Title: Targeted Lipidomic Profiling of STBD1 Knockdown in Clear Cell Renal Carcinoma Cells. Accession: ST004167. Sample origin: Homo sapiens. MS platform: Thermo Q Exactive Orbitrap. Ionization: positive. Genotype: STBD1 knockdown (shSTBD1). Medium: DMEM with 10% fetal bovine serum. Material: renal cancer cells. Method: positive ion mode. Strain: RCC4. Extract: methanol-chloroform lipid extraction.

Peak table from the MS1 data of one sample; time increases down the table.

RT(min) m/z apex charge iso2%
15.87 891.6841 5.4e4 1 -
15.87 471.4525 3.6e4 - -
15.87 629.5502 3.2e4 - -
15.87 919.7035 3.1e4 - -
15.90 627.5349 1.4e5 1 -
15.90 757.6687 1.3e5 - -
15.90 908.7712 1.2e5 1 -
15.90 473.2649 1.1e5 - -
15.90 1505.0287 7.9e4 - -
15.90 1499.0670 7.5e4 1 -
15.90 913.7269 7.2e4 - -
15.90 813.8902 6.0e4 - -
15.90 488.3009 5.7e4 - -
15.90 576.4182 5.7e4 - -
15.90 485.4680 4.4e4 - -
15.90 1484.0505 4.0e4 - -
15.90 265.0032 3.1e4 - -
15.90 399.3468 2.9e4 - -
15.90 792.8133 2.7e4 - -
15.92 1070.8940 4.2e5 1 30
15.92 815.6530 2.6e5 1 -
15.92 836.7710 2.4e5 1 -
15.92 878.8177 2.1e5 - -
15.92 810.7544 2.1e5 - -
15.92 495.4408 2.0e5 - -
15.92 549.4880 2.0e5 1 -
15.92 1048.9120 1.9e5 - -
15.92 523.4725 1.7e5 - -
15.92 864.8016 1.6e5 - -
15.92 521.4567 1.3e5 - -
15.92 934.7857 8.7e4 1 -
15.92 538.5386 5.8e4 - -
15.92 318.3002 4.5e4 - -
15.92 285.2059 4.5e4 - -
15.92 285.2422 4.1e4 - -
15.92 215.1277 3.8e4 - -
15.92 624.6297 3.2e4 - -
15.92 353.1117 2.5e4 - -
15.95 901.7258 5.9e5 1 -
15.95 1096.9097 3.3e5 1 -
